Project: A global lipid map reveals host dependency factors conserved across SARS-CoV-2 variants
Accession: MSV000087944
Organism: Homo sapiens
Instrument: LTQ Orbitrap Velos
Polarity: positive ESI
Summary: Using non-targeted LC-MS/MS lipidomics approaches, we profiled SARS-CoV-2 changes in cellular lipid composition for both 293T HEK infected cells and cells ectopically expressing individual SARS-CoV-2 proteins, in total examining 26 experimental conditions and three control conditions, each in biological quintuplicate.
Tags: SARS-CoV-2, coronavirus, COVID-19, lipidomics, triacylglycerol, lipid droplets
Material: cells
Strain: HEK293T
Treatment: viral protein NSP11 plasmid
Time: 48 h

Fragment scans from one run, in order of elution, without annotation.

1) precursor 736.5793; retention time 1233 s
#	m/z	интенсивность (%)
1	184.0744	100
2	185.0780	26
3	186.0788	11

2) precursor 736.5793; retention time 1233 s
#	m/z	интенсивность (%)
1	184.0838	100
2	185.0824	32
3	186.0900	13

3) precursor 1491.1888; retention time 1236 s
#	m/z	интенсивность (%)
1	713.6940	3
2	730.7306	9
3	731.6252	65
4	745.6543	3
5	760.5729	100
6	774.6030	11
7	863.7563	2
8	943.0803	27
9	943.7102	96

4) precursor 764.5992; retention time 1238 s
#	m/z	интенсивность (%)
1	125.0003	2
2	184.0744	100
3	184.0985	2
4	185.0780	43
5	186.0788	46
6	187.0822	11

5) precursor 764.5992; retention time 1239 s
#	m/z	интенсивность (%)
1	184.0249	100
2	185.0389	47
3	186.0519	46
4	187.0566	11

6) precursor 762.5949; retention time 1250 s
#	m/z	интенсивность (%)
1	184.0744	100
2	185.0779	25
3	186.0788	11

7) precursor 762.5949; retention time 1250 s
#	m/z	интенсивность (%)
1	184.0594	100
2	185.0336	27
3	186.0359	11
4	378.3120	16
5	385.3077	6
6	744.5711	3

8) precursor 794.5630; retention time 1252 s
#	m/z	интенсивность (%)
1	184.0143	16
2	651.5726	6
3	652.5859	17
4	653.5544	100

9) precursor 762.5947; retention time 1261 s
#	m/z	интенсивность (%)
1	184.0744	100
2	185.0780	23
3	186.0787	8

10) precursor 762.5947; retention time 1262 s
#	m/z	интенсивность (%)
1	183.9911	100
2	185.0016	24
3	185.9917	8
4	441.2747	3
5	506.1911	8
6	719.4090	5

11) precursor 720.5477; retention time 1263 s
#	m/z	интенсивность (%)
1	577.6022	11
2	578.7299	18
3	579.5892	100
4	580.2587	3

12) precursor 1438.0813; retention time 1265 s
#	m/z	интенсивность (%)
1	577.4672	7
2	578.5157	88
3	579.6365	57
4	580.2806	4
5	718.7642	76
6	719.5940	100
7	720.6844	17

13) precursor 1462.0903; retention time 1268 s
#	m/z	интенсивность (%)
1	339.3328	22
2	577.6095	40
3	578.6207	22
4	603.6652	71
5	716.9467	4
6	717.6086	19
7	718.4930	68
8	741.6246	26
9	743.0946	8
10	744.5125	100
11	1454.0017	13

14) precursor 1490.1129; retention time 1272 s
#	m/z	интенсивность (%)
1	603.6600	100
2	604.5848	65
3	704.6032	27
4	721.7139	8
5	745.4731	61
6	746.6133	45
7	756.5039	29
8	759.1615	25
9	760.4772	12
10	770.3196	4
11	771.7681	18
12	1235.7959	8

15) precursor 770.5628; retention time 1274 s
#	m/z	интенсивность (%)
1	184.0476	17
2	627.5598	8
3	628.6672	14
4	629.6045	100

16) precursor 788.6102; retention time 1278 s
#	m/z	интенсивность (%)
1	184.0705	100
2	185.0634	21
3	186.0224	7
4	441.2349	5
5	506.2795	13
6	745.6160	5

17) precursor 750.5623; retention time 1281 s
#	m/z	интенсивность (%)
1	146.9827	3
2	184.0743	100
3	185.0779	23
4	186.0788	9

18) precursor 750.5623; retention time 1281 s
#	m/z	интенсивность (%)
1	184.0854	100
2	185.0814	22
3	186.0940	8
4	359.3089	6
5	364.1620	8
6	387.4123	3
7	390.4024	3
8	392.3400	14
9	484.3368	2
10	607.4327	3
11	608.6100	5
12	609.6140	3
13	625.5505	9
14	626.5881	19
15	663.5507	20
16	706.5693	18
17	707.6320	14
18	732.5138	4

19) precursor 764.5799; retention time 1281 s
#	m/z	интенсивность (%)
1	280.2471	3
2	361.3041	5
3	378.2404	100
4	387.2440	50
5	404.2455	18
6	623.5984	3
7	663.4479	3
8	746.5952	16

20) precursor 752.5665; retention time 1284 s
#	m/z	интенсивность (%)
1	184.1019	2
2	292.2725	2
3	363.3000	30
4	364.2567	39
5	389.3368	25
6	390.2687	100
7	390.9750	4
8	611.4809	43
9	665.5447	2
10	693.5764	3
11	734.5168	22

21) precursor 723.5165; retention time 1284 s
#	m/z	интенсивность (%)
1	120.9668	20
2	133.0870	9
3	134.0904	4
4	146.0120	3
5	146.9826	63
6	147.0172	3
7	149.8818	3
8	178.1525	3
9	178.2189	4
10	184.0745	47
11	185.0783	26
12	186.0783	28
13	187.0833	7
14	233.1337	3
15	251.2766	4
16	265.1209	4
17	265.2556	8
18	338.7467	4
19	348.1718	4
20	403.9793	5
21	455.7847	4
22	459.2549	4
23	472.7567	4
24	552.3354	4
25	577.5218	32
26	599.5042	42
27	603.5374	78
28	608.4023	11
29	625.5196	100
30	664.4673	8
31	680.4759	13

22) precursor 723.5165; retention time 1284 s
#	m/z	интенсивность (%)
1	184.1269	10
2	184.9980	4
3	186.0651	5
4	577.6690	4
5	599.4943	55
6	600.3453	3
7	603.5461	11
8	625.4968	100
9	663.4305	5
10	664.5210	45
11	679.4180	3
12	680.6268	10
13	705.4760	5
14	706.4963	15

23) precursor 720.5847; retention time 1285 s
#	m/z	интенсивность (%)
1	184.0069	100
2	185.0311	23
3	186.1479	15
4	479.3705	3
5	480.3552	5
6	579.4906	11

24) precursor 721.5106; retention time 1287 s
#	m/z	интенсивность (%)
1	93.8567	2
2	102.9740	2
3	120.9668	4
4	144.1775	2
5	184.0743	100
6	185.0779	51
7	186.0788	46
8	187.0819	11
9	198.2155	3
10	292.8905	3
11	305.9763	3
12	322.8720	3
13	354.3933	2
14	435.3449	3
15	551.3211	5
16	603.0090	3
17	610.1969	3
18	613.6273	2
19	705.0701	3

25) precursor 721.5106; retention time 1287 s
#	m/z	интенсивность (%)
1	164.1564	2
2	184.0757	92
3	185.1785	32
4	186.0715	34
5	187.1987	11
6	297.1852	2
7	309.3388	4
8	353.3286	2
9	386.2731	6
10	397.3406	2
11	413.4150	4
12	457.3093	5
13	481.4615	6
14	482.3815	6
15	483.3696	6
16	581.5307	4
17	598.7584	5
18	607.2994	9
19	617.4708	3
20	663.4878	100
21	664.6099	13
22	679.5151	20
23	705.3809	61
24	713.8019	6

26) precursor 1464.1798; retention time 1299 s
#	m/z	интенсивность (%)
1	720.5438	100
2	734.5382	12
3	744.5201	64
4	745.3101	2
5	758.5822	10
6	903.5123	5
7	927.5219	9
8	1404.9957	5

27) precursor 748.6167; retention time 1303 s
#	m/z	интенсивность (%)
1	184.0099	100
2	185.0070	28
3	186.0406	11
4	386.2044	3
5	483.3339	2
6	607.5372	10
7	625.5828	2
8	705.4399	60

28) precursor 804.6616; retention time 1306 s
#	m/z	интенсивность (%)
1	93.0700	4
2	101.0962	3
3	120.9667	21
4	146.9824	22
5	147.0473	4
6	164.0098	37
7	181.8417	4
8	184.0743	100
9	185.0779	20
10	186.0785	21
11	198.8370	4
12	227.8918	4
13	252.9301	3
14	261.7419	4
15	269.2378	3
16	276.8746	6
17	322.9598	4
18	325.0659	3
19	334.0701	4
20	355.3221	4
21	368.2493	4
22	383.2298	3
23	383.8286	4
24	385.2773	11
25	386.2793	16
26	387.2832	6
27	454.9934	4
28	494.3603	4
29	607.7792	4
30	611.0095	4
31	621.5245	4
32	640.4015	4
33	641.5591	21
34	663.5355	68
35	745.5211	15
36	761.5155	12

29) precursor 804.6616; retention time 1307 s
#	m/z	интенсивность (%)
1	184.0682	8
2	185.2098	4
3	339.2629	3
4	385.2648	10
5	386.2137	12
6	387.3382	10
7	390.3757	4
8	392.2931	3
9	415.3312	3
10	418.2310	26
11	419.2531	38
12	420.3946	22
13	464.3741	6
14	556.9479	2
15	605.5242	10
16	619.5992	29
17	634.4869	4
18	641.5019	3
19	663.5272	96
20	664.5995	22
21	681.6012	7
22	744.9064	7
23	745.5225	75
24	746.5287	29
25	761.4237	100
26	762.4446	9
27	772.6033	2
28	783.6132	4
29	784.8418	2
30	786.6808	10

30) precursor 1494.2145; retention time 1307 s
#	m/z	интенсивность (%)
1	746.6619	56
2	747.6730	100
3	748.6510	46
4	760.7036	7
5	761.6877	13
6	762.6761	7
7	929.6417	4
8	930.7319	8
9	931.7666	5
10	1434.6306	3
11	1435.2909	3

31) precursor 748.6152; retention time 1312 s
#	m/z	интенсивность (%)
1	184.0519	100
2	185.0238	27
3	186.0460	11

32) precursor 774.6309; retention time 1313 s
#	m/z	интенсивность (%)
1	184.0346	100
2	185.1140	18
3	186.0378	5
4	633.6030	3
5	731.4358	15

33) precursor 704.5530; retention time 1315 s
#	m/z	интенсивность (%)
1	95.0863	6
2	97.1023	4
3	109.1020	5
4	111.1179	4
5	124.9383	2
6	171.2220	2
7	184.0741	12
8	265.2548	4
9	266.2586	5
10	266.2871	11
11	267.2886	10
12	268.2933	6
13	313.2763	6
14	314.2787	10
15	315.2835	5
16	339.2906	60
17	340.2943	100
18	341.2969	75
19	364.2641	9
20	365.2656	14
21	366.2694	8

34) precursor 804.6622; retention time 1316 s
#	m/z	интенсивность (%)
1	292.2765	4
2	390.2252	100
3	415.2900	54
4	523.3087	4
5	538.2684	2
6	663.6272	10
7	703.5848	3
8	786.4947	13

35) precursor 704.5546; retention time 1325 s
#	m/z	интенсивность (%)
1	312.2806	2
2	339.2755	6
3	340.3048	9
4	341.3043	6
5	364.2504	20
6	365.2525	26
7	366.2494	14
8	392.3075	5
9	393.2792	8
10	394.2584	7
11	562.9067	5
12	563.5396	100
13	686.4838	12

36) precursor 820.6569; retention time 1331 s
#	m/z	интенсивность (%)
1	184.0021	17
2	634.6030	2
3	635.5762	8
4	679.5401	14
5	760.6230	4
6	761.5408	29
7	762.5417	100
8	763.1748	3
9	777.4399	3
10	802.5875	5

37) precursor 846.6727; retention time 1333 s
#	m/z	интенсивность (%)
1	184.0150	29
2	578.4266	4
3	661.5970	100
4	684.7540	2
5	786.4623	3
6	787.9341	5
7	788.6011	55

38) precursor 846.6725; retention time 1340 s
#	m/z	интенсивность (%)
1	661.5859	50
2	705.5413	100
3	788.5596	73

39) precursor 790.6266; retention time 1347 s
#	m/z	интенсивность (%)
1	125.0006	2
2	184.0745	100
3	185.0781	23
4	186.0789	8

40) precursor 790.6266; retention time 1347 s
#	m/z	интенсивность (%)
1	184.0376	100
2	185.0234	26
3	186.0361	8
4	441.2429	3
5	480.4012	2
6	506.3351	6
7	746.5469	2
8	747.5654	5
